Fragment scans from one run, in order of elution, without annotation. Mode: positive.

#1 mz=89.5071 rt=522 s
above 70% of base peak at m/z 56.9655.
30-70% at m/z 72.0814.
below 10% at m/z 72.0449 79.0184.

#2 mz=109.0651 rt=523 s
above 70% of base peak at m/z 87.0048.
30-70% at m/z 96.0100.
below 10% at m/z 72.9380 77.9993 86.0072.

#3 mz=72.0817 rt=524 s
above 70% of base peak at m/z 55.0552.
30-70% at m/z 57.0583 72.0817.
below 10% at m/z 53.0396 56.0505.

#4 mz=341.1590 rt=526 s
above 70% of base peak at m/z 179.1071.
30-70% at m/z 197.9975.
10-30% at m/z 179.9873 232.9865.
below 10% at m/z 72.0125.

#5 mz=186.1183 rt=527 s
above 70% of base peak at m/z 84.9603.
10-30% at m/z 102.9708 120.9813.
below 10% at m/z 56.9655 88.0218 117.9804 119.9755 143.9973 186.1181.

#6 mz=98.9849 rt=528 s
above 70% of base peak at m/z 98.9848.
30-70% at m/z 57.0457.
10-30% at m/z 56.9656.
below 10% at m/z 59.8995.

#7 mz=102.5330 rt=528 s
above 70% of base peak at m/z 56.9657.
30-70% at m/z 88.0238.
10-30% at m/z 61.0406 79.0185.

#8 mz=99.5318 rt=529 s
above 70% of base peak at m/z 57.0456.
10-30% at m/z 56.9658.
below 10% at m/z 83.0135 94.0705.

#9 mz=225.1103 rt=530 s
above 70% of base peak at m/z 113.9643 131.9747 159.9696.
30-70% at m/z 84.9604 117.9803 141.9592 177.9569.
10-30% at m/z 90.9484 151.0737 155.9753 161.9703 162.0077.
below 10% at m/z 56.9433 72.9379 101.9504 114.9668 116.9722 119.9621 139.9882 156.9744 160.9712 178.9578.

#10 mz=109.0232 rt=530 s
above 70% of base peak at m/z 87.0049.
30-70% at m/z 96.0101.
below 10% at m/z 72.9380 77.9996 86.0072 95.0127.

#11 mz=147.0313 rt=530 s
above 70% of base peak at m/z 124.0155.
30-70% at m/z 123.9649.
10-30% at m/z 142.0260.
below 10% at m/z 64.9283 92.0189 97.0084 119.0864 122.0199 147.0311.

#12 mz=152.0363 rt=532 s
above 70% of base peak at m/z 97.0101.
30-70% at m/z 87.0046 88.0048 98.0079.
10-30% at m/z 70.9426 88.0238 89.0027 96.0101 97.0288 98.0187 106.0153 111.0445 111.0809 111.9686 115.9645 128.0199 129.9792 133.9751.
below 10% at m/z 93.0706 100.0146 113.9642 146.0305.

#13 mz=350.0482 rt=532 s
above 70% of base peak at m/z 199.0279 262.9897 281.0005.
10-30% at m/z 181.0175 217.0387.
below 10% at m/z 244.9781 263.9935 282.0022 299.0107 304.0167.

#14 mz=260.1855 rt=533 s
above 70% of base peak at m/z 172.9527 190.9632.
30-70% at m/z 99.0443.
10-30% at m/z 142.1229 154.9423 174.1495 195.9696.
below 10% at m/z 87.0448 136.9313 213.9774 237.9060 260.1847.

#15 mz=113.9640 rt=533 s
above 70% of base peak at m/z 71.0298.
30-70% at m/z 80.0350.
below 10% at m/z 62.0246 72.9379 100.0250.

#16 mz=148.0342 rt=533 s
above 70% of base peak at m/z 124.0153.
30-70% at m/z 123.9648.
10-30% at m/z 142.0257.
below 10% at m/z 64.9281 97.0082.

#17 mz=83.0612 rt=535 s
above 70% of base peak at m/z 56.0504 83.0612.
10-30% at m/z 60.9347 74.0974.

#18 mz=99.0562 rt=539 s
above 70% of base peak at m/z 57.0458 99.0562.
10-30% at m/z 56.9658.
below 10% at m/z 83.8755 94.0837.

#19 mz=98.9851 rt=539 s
above 70% of base peak at m/z 98.9850.
30-70% at m/z 57.0457.
10-30% at m/z 56.9658.

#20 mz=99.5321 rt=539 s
above 70% of base peak at m/z 57.0458.
10-30% at m/z 56.9658.

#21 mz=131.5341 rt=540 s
above 70% of base peak at m/z 87.0049.
30-70% at m/z 97.0104.
10-30% at m/z 88.0051 96.0102 98.0080 113.9644.
below 10% at m/z 56.9658 72.9381 77.0138 77.9996 86.0190 88.0240 89.0028 97.0291 106.0155 115.9648.

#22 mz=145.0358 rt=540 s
above 70% of base peak at m/z 122.0197.
30-70% at m/z 121.9666.
10-30% at m/z 62.9299 81.0151 90.0203.
below 10% at m/z 60.9586 84.9604 97.0082.

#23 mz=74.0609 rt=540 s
above 70% of base peak at m/z 74.0609.
30-70% at m/z 56.0504.
below 10% at m/z 57.0343.

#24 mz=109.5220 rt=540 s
above 70% of base peak at m/z 87.0047.
10-30% at m/z 96.0100.
below 10% at m/z 72.9380 77.9993 86.0071.

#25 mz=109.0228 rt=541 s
above 70% of base peak at m/z 87.0046.
30-70% at m/z 96.0099.
below 10% at m/z 72.9379 86.0070.

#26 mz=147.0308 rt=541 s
above 70% of base peak at m/z 124.0151.
30-70% at m/z 123.9646.
10-30% at m/z 64.9281 142.0255.
below 10% at m/z 97.0082 122.0194 147.0312.

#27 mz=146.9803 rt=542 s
above 70% of base peak at m/z 124.0151.
30-70% at m/z 123.9646.
10-30% at m/z 64.9281 142.0255.
below 10% at m/z 92.0188 97.0081 122.0200.

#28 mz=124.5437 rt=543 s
above 70% of base peak at m/z 90.0201.
30-70% at m/z 60.9585 81.0149.
10-30% at m/z 89.0216 99.0251.
below 10% at m/z 56.9655 58.9616 72.0097 79.0185 80.0164 88.0238.

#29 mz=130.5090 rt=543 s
above 70% of base peak at m/z 87.0045.
10-30% at m/z 88.0046 96.0097 97.0099 113.9638.
below 10% at m/z 77.9992 86.0069 88.0235.

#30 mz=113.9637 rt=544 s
above 70% of base peak at m/z 71.0298.
30-70% at m/z 80.0350.
below 10% at m/z 62.0245 72.9377.

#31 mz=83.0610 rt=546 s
above 70% of base peak at m/z 83.0610.
30-70% at m/z 56.0502.
10-30% at m/z 51.1263 51.3395.

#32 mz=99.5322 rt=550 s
above 70% of base peak at m/z 57.0458.
below 10% at m/z 56.9658 78.9788.

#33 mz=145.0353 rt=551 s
above 70% of base peak at m/z 122.0196.
30-70% at m/z 121.9665.
10-30% at m/z 62.9299 81.0150 90.0202.
below 10% at m/z 60.9586 84.9604 97.0082 145.0355.

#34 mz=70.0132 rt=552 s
above 70% of base peak at m/z 54.2244 61.1667.

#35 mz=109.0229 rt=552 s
above 70% of base peak at m/z 87.0047.
30-70% at m/z 96.0099.
below 10% at m/z 77.9993 86.0070.

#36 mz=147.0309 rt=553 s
above 70% of base peak at m/z 123.9647 124.0152.
10-30% at m/z 64.9281 122.0196 142.0255.
below 10% at m/z 92.0186 97.0079 147.0313.

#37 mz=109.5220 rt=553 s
above 70% of base peak at m/z 87.0047.
30-70% at m/z 96.0099.
below 10% at m/z 72.9379 77.9992 86.0070.

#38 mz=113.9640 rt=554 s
above 70% of base peak at m/z 71.0298.
30-70% at m/z 80.0350.
below 10% at m/z 62.0244 72.9378.

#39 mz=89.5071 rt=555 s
above 70% of base peak at m/z 56.9656.
30-70% at m/z 72.0815.
below 10% at m/z 72.0451 79.0184.

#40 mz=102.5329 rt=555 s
above 70% of base peak at m/z 56.9656.
30-70% at m/z 88.0236.
10-30% at m/z 61.0404 79.0185.
below 10% at m/z 60.0451.

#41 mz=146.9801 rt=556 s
above 70% of base peak at m/z 124.0149.
30-70% at m/z 123.9644.
10-30% at m/z 64.9279 142.0253.
below 10% at m/z 83.0135 92.0186 97.0079 102.9897 122.0194 146.9805.

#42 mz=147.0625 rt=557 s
above 70% of base peak at m/z 124.0154.
30-70% at m/z 123.9649.
10-30% at m/z 64.9282 142.0258.
below 10% at m/z 92.0185 97.0082 122.0198.

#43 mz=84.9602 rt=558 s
above 70% of base peak at m/z 56.0504.
10-30% at m/z 56.9658.
below 10% at m/z 79.8913.

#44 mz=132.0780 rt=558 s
above 70% of base peak at m/z 97.0103.
30-70% at m/z 88.0050 89.0027 98.0079.
10-30% at m/z 56.9658 77.0136 86.0189 87.0048 88.0239 106.0154 115.9646 132.0781.
below 10% at m/z 60.0454 61.0406 68.0082 79.0188 96.0099 98.0177 107.0130 113.9645 116.9728 117.9601.

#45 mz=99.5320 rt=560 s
above 70% of base peak at m/z 57.0457.
below 10% at m/z 56.9656 83.0135 87.0046.

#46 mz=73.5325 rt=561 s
above 70% of base peak at m/z 56.0505.
below 10% at m/z 57.0344.

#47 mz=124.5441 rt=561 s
above 70% of base peak at m/z 81.0151 90.0203.
30-70% at m/z 60.9586.
10-30% at m/z 89.0219 99.0257.
below 10% at m/z 56.9657 58.9618 59.9618 72.0097 80.0167 84.0452 88.0238.

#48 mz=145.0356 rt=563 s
above 70% of base peak at m/z 122.0197.
30-70% at m/z 121.9667.
10-30% at m/z 62.9300 81.0151 90.0204.
below 10% at m/z 60.9586 84.9605 89.0218 97.0083.

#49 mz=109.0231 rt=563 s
above 70% of base peak at m/z 87.0048.
30-70% at m/z 96.0100.
10-30% at m/z 86.0072.
below 10% at m/z 72.9379 77.9991.

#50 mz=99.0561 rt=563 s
above 70% of base peak at m/z 57.0458 99.0561.
10-30% at m/z 56.9657.

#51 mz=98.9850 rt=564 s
above 70% of base peak at m/z 57.0457 98.9849.
10-30% at m/z 56.9656.
below 10% at m/z 58.0297 65.8824.

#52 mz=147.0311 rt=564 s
above 70% of base peak at m/z 123.9647 124.0153.
10-30% at m/z 64.9281 142.0257.
below 10% at m/z 92.0190 97.0081 122.0198 147.0314.

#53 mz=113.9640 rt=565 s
above 70% of base peak at m/z 71.0299.
30-70% at m/z 80.0351.
below 10% at m/z 62.0245.

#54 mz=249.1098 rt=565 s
above 70% of base peak at m/z 249.1099.
10-30% at m/z 84.9604 226.9549.
below 10% at m/z 95.0863 203.9389.

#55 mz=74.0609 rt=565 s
above 70% of base peak at m/z 74.0608.
30-70% at m/z 56.0504.
below 10% at m/z 57.0344.

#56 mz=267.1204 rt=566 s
above 70% of base peak at m/z 193.0836.
10-30% at m/z 227.1625 267.1213.
below 10% at m/z 56.9657 87.9846 90.9772 105.0781 123.1170 150.0038 177.9011 207.1024.

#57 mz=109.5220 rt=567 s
above 70% of base peak at m/z 87.0047.
30-70% at m/z 96.0099.
below 10% at m/z 72.9379 77.9995 86.0071.

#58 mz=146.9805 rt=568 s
above 70% of base peak at m/z 123.9648 124.0154.
10-30% at m/z 64.9281 142.0258.
below 10% at m/z 92.0187 97.0083 122.0197 146.9815.

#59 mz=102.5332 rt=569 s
above 70% of base peak at m/z 56.9658.
30-70% at m/z 88.0239.
10-30% at m/z 61.0406 79.0188.
below 10% at m/z 60.0454 97.0294.

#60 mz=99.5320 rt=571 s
above 70% of base peak at m/z 57.0455.
below 10% at m/z 58.0293 83.0130.

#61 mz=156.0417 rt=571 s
above 70% of base peak at m/z 72.9377 113.9638 131.9741.
30-70% at m/z 90.9481.
10-30% at m/z 56.9656 108.9584 115.9641 133.9742 156.0420.
below 10% at m/z 74.0967 114.9655 116.0016 132.9760.

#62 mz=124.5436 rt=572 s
above 70% of base peak at m/z 90.0200.
30-70% at m/z 60.9584 81.0148.
10-30% at m/z 99.0250.
below 10% at m/z 56.9655 58.9615 72.0096 80.0165 83.0608 84.0449 88.0236 89.0217.

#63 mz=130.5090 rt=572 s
above 70% of base peak at m/z 87.0045.
10-30% at m/z 88.0045 96.0096 97.0098 113.9638.
below 10% at m/z 77.9991 86.0069.

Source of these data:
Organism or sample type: Equus caballus
This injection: material: blood plasma; method: dd-MS2 acquisition; health: equine metabolic syndrome
Study: Metabolomics Workbench ST000244 - GNPS - Metabolomic Diagnosis in Horse
